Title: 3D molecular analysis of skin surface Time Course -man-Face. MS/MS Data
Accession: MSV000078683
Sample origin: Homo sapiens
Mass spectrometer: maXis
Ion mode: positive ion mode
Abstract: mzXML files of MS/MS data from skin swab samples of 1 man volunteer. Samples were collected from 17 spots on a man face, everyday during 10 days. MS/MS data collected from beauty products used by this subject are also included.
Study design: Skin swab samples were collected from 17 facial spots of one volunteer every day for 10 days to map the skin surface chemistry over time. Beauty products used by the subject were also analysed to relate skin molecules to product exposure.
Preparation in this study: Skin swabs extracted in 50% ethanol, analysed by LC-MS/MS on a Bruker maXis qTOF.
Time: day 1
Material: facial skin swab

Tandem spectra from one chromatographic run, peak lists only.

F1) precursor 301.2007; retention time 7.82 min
88.9830 [3214]
113.0636 [8093]
154.8062 [4403]
169.8444 [4881]
174.1486 [4403]
192.8285 [1904]
198.7799 [5118]
207.8006 [3809]
216.2100 [4762]
239.2422 [4403]
240.2384 [9999]
241.1269 [2975]
243.1834 [2737]
257.1144 [3332]
257.2464 [7381]
258.2507 [7974]
259.2475 [4521]
263.1299 [4046]
266.1767 [1548]
299.1631 [5712]
299.2047 [7618]

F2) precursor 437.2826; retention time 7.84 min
126.9664 [4444]
154.8458 [2667]
159.0898 [6223]
209.9434 [1999]
299.1836 [3222]
301.2194 [9999]
302.2138 [2889]
327.2105 [3334]
367.1831 [4666]
369.1881 [4221]
369.2531 [4332]
371.1525 [3222]
381.9430 [2333]
412.2706 [2333]
416.1957 [2778]
417.7605 [4666]
434.3775 [3999]
435.2449 [5333]
435.3860 [3778]

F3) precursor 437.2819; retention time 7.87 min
134.9373 [8930]
138.0999 [5182]
160.9785 [8038]
164.0000 [3752]
172.0879 [5360]
211.1308 [8573]
299.1912 [5717]
301.2085 [4643]
301.2776 [5895]
302.2249 [6430]
303.1633 [6608]
313.1624 [4821]
323.2593 [6786]
371.1572 [7860]
378.2885 [6430]
417.1677 [4821]
434.7850 [9999]
434.9635 [4821]
435.1420 [5360]
435.2043 [7147]
435.3247 [5895]
435.4493 [4821]

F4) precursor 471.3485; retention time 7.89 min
134.0163 [2112]
190.9539 [3803]
193.8028 [1971]
204.8704 [2253]
294.7972 [2042]
317.3817 [3873]
320.1463 [2042]
325.8587 [1690]
326.8511 [1690]
353.8294 [2816]
357.3084 [2042]
359.8751 [2465]
373.4227 [3239]
400.2827 [9999]
400.3244 [1831]
401.2912 [1901]
403.2870 [1971]
426.1421 [2323]
437.2962 [2323]
461.0069 [1831]
468.2677 [2323]
469.2957 [2816]

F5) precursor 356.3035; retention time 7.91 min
91.0601 [4040]
109.0948 [4950]
111.1184 [5860]
153.1118 [3840]
167.1135 [2930]
223.2695 [4142]
249.2666 [5051]
267.2686 [3738]
288.9345 [2626]
313.2934 [3133]
314.2788 [4243]
314.3035 [3031]
321.2146 [3031]
331.2149 [3840]
331.2547 [4344]
331.2970 [9396]
331.7077 [1819]
332.2335 [1616]
333.3082 [2626]
338.3137 [4142]
342.0417 [4446]
354.3182 [9999]

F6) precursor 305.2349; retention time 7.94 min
193.1213 [9999]
236.1488 [7442]
303.1935 [6976]

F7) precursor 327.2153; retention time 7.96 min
135.1125 [3334]
149.1359 [9999]
163.1543 [7647]
249.7600 [8231]
263.0808 [7839]
268.2680 [8623]
283.2552 [6471]
321.2465 [7839]
324.8667 [3920]
325.1622 [7255]

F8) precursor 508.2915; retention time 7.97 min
205.1005 [1726]
353.2256 [2619]
374.3257 [1131]
442.8506 [2917]
473.9620 [595]
474.3173 [9999]
474.8195 [5952]
474.9721 [1548]
475.3119 [2739]
475.8227 [3274]
476.2352 [476]
478.1656 [893]
480.0869 [714]
481.4004 [3691]
504.8184 [2380]
505.3104 [2798]
506.3131 [1548]

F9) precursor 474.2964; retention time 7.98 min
200.9499 [6061]
202.0592 [4243]
224.1655 [3636]
235.1741 [5603]
364.2822 [4544]
371.1366 [3787]
376.0684 [5150]
399.3004 [4544]
437.2188 [5603]
437.2895 [6815]
437.8058 [3636]
438.7891 [7877]
441.2440 [5910]
463.3245 [7424]
463.8216 [4695]
471.3589 [5301]
472.1528 [4243]
472.2617 [9999]

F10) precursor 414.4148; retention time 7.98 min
221.0949 [3333]
300.1996 [2074]
304.8974 [2594]
323.3261 [2594]
349.2608 [2000]
352.3885 [889]
353.2820 [2148]
366.4088 [2594]
367.3962 [1482]
387.1176 [2371]
396.4150 [9999]
397.4043 [2815]
399.7977 [1037]
403.9312 [889]
412.3225 [2444]

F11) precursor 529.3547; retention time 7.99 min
227.9600 [6666]
237.1009 [7916]
245.1482 [7499]
280.2486 [9999]
305.1685 [8126]
327.2352 [7083]
329.2473 [8960]
340.3101 [7710]
362.9236 [7499]
394.8783 [4583]
448.5105 [8543]
463.1949 [7499]
464.1989 [8126]
465.2157 [8332]
488.3910 [6877]
490.7822 [8126]
496.3203 [9999]
525.8586 [6877]
526.3032 [4793]
526.3334 [8126]
527.3064 [9376]
527.3384 [8749]

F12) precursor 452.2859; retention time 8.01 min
177.1027 [7689]
178.9137 [7879]
291.1383 [6727]
315.2344 [6918]
328.2448 [2500]
372.7957 [5190]
381.2972 [2115]
382.3285 [5381]
383.0877 [7307]
383.2007 [5575]
383.3066 [7307]
387.1733 [6727]
396.9464 [5766]
406.2916 [9999]
408.4206 [2883]
434.2534 [6346]
449.9881 [6918]
450.1105 [3268]
450.1907 [2307]
450.4272 [6346]

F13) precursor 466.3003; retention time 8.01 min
136.0561 [6505]
173.1546 [4336]
259.0265 [4096]
382.2935 [2890]
390.2497 [3010]
399.2537 [3854]
430.2894 [9999]
430.7793 [9036]
431.2889 [3854]
431.7933 [5661]
434.1746 [5059]
434.3613 [4216]
434.7596 [1325]
462.0840 [2168]
462.8716 [3734]
464.2614 [6864]
464.3329 [3854]

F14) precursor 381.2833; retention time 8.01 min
286.2181 [3138]
314.9573 [6865]
315.1869 [6080]
315.2276 [9999]
316.2372 [3726]
337.9066 [6080]
343.1844 [7451]
364.2755 [7451]
379.2912 [7061]

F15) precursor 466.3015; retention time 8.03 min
142.1452 [6295]
173.1602 [7222]
180.9832 [5553]
264.9319 [9999]
323.1988 [6110]
328.2383 [3887]
331.2127 [8330]
364.2193 [5739]
372.2549 [5739]
395.2124 [6481]
430.2860 [7588]
437.3539 [7773]
455.3287 [6851]
463.0439 [4258]
463.7851 [5185]
463.9351 [3704]

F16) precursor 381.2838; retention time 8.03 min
137.1311 [3067]
189.9736 [2393]
200.1437 [1718]
296.7281 [3129]
315.2256 [9999]
316.2450 [2761]
335.1216 [2761]
375.8501 [429]
377.4067 [1166]
379.2611 [2639]

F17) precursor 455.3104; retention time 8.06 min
184.8893 [3889]
185.1356 [3174]
186.1227 [4284]
214.1559 [3650]
231.1938 [4047]
239.8405 [2142]
255.1434 [2221]
320.8630 [2459]
327.2043 [1904]
347.2790 [3413]
370.2723 [2301]
371.2380 [2301]
375.3526 [9999]
393.6590 [1983]
403.3453 [2856]
407.3042 [2856]
422.7722 [3571]
429.2545 [3889]
430.2572 [2697]
430.2943 [3650]
452.3176 [4284]
452.8049 [4284]

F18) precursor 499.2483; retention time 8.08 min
142.9460 [3033]
146.9475 [2064]
158.9673 [6323]
226.9528 [9999]
226.9944 [1935]
227.9520 [2581]
247.1292 [3934]
294.2444 [2710]
362.9199 [6323]
366.3953 [2258]
381.2800 [2064]
385.2225 [2064]
397.2964 [2323]
439.3375 [3290]
456.3274 [2001]
466.3206 [4580]
466.8207 [8066]
467.3222 [2644]
468.2967 [2516]
496.3468 [3033]
497.2985 [3096]
497.3571 [6838]

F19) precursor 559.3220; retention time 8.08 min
133.0804 [6966]
226.9555 [9109]
229.8974 [5357]
311.2883 [4285]
356.8953 [6071]
362.9171 [6071]
423.1120 [6785]
449.2084 [1071]
486.3633 [4642]
524.8301 [5357]
539.5870 [7681]
541.0906 [9642]
545.3071 [4642]
556.6735 [9999]
557.3312 [6428]

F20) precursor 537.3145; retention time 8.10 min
128.9479 [8525]
230.7338 [8362]
265.9628 [5739]
266.9635 [8032]
318.0311 [5576]
336.9309 [5409]
400.2809 [7213]
419.2230 [6232]
457.3436 [3607]
461.3276 [3935]
466.3256 [5739]
472.7818 [7706]
514.1782 [5246]
526.8468 [6064]
527.3540 [5576]
530.1870 [3116]
533.8458 [4590]
534.3655 [9999]
534.4207 [4428]
534.8217 [8362]
534.9822 [4100]
535.3597 [4918]

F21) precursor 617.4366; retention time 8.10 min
173.9572 [5156]
264.9381 [6407]
288.7190 [7034]
298.3723 [5000]
340.3701 [4846]
354.1479 [4376]
392.7094 [5313]
393.2096 [8125]
425.9246 [5156]
481.2714 [5470]
531.7004 [4533]
536.7975 [4376]
551.2017 [6564]
557.8804 [6878]
574.1975 [6407]
583.3765 [5940]
584.3864 [6878]
597.7168 [9219]
604.7932 [5000]
614.3842 [5000]
614.5359 [9999]
614.8836 [8438]

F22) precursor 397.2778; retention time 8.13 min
191.1734 [7839]
225.7416 [9999]
268.9433 [6859]
301.2833 [8036]
354.2905 [6271]
355.2899 [6859]
363.8454 [5880]
363.8720 [3724]
372.8178 [7448]
394.3129 [6073]
395.2271 [6468]

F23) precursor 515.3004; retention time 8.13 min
176.0681 [7548]
202.8692 [9242]
221.9243 [6791]
226.9513 [8490]
242.9129 [3020]
273.1670 [7924]
306.8919 [6039]
371.2242 [7167]
381.3008 [7548]
411.2562 [7167]
415.2820 [9999]
416.2844 [4340]
419.4008 [8490]
451.6688 [3020]
467.3000 [5659]
475.2022 [7167]
481.7762 [7734]
511.8547 [8490]
512.3276 [8300]
513.2515 [5849]
513.3252 [5659]
513.3733 [5283]

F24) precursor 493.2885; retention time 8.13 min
199.0855 [7163]
218.9103 [5498]
257.9059 [9999]
291.8036 [5498]
321.1859 [7831]
356.8973 [6166]
381.2704 [5164]
385.2323 [8165]
390.1976 [7661]
425.1060 [4666]
438.3014 [5663]
439.3103 [3831]
447.3478 [5000]
453.3242 [4332]
486.8394 [3664]
489.3105 [1332]
490.3148 [7497]

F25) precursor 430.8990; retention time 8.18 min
90.9807 [2541]
144.9757 [1658]
158.9597 [5029]
226.9519 [9999]
304.1866 [2541]
336.3140 [2707]
389.1896 [1380]
391.2143 [2044]
412.4091 [2099]
428.3213 [1878]
429.2750 [1271]
429.3369 [1767]

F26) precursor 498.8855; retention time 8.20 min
98.9050 [2164]
144.8176 [1567]
158.9661 [895]
195.1018 [2685]
226.1015 [1493]
226.9541 [6269]
227.9578 [2910]
230.0662 [3657]
289.1453 [2462]
294.9444 [2164]
320.8698 [2685]
362.9307 [7162]
385.2221 [2015]
419.3739 [2761]
430.9099 [3508]
439.3371 [2837]
479.3958 [2837]
495.3427 [3730]
495.8287 [9999]
496.3304 [3657]
496.8256 [2536]
497.3553 [3359]

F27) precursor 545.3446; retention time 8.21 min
200.9497 [2077]
241.2169 [2531]
254.8794 [2661]
270.9522 [2531]
311.2529 [1883]
320.8592 [2531]
341.2483 [2986]
348.2400 [1623]
409.1577 [2142]
463.3972 [9999]
464.3850 [2856]
511.8207 [2142]
512.3071 [2208]
523.9844 [3701]
543.2940 [2661]
543.3838 [9413]

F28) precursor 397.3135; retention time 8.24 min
172.0618 [7419]
226.9493 [1935]
309.8709 [9999]
315.1733 [5159]
329.2233 [5643]
329.6640 [5967]
330.2388 [5803]
353.2945 [2742]
362.1140 [2096]
395.3269 [2742]

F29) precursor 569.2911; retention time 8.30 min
135.0253 [4680]
158.9669 [3781]
162.9390 [2115]
226.9540 [9999]
227.9593 [3462]
257.2203 [2115]
262.0403 [2756]
315.1910 [2563]
317.1870 [1987]
322.8588 [2372]
362.9219 [8588]
363.9153 [2500]
430.9220 [7177]
499.3947 [2629]
503.2777 [5961]
503.7793 [2435]
504.2932 [3076]
527.4045 [2051]
551.3375 [2629]
566.0040 [5126]
566.3461 [2629]
566.7014 [4231]

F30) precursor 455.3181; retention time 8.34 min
146.9783 [6362]
246.2842 [7273]
249.9270 [5637]
317.2037 [9270]
377.1772 [7637]
386.2216 [9999]
417.3900 [4544]
453.2950 [9453]
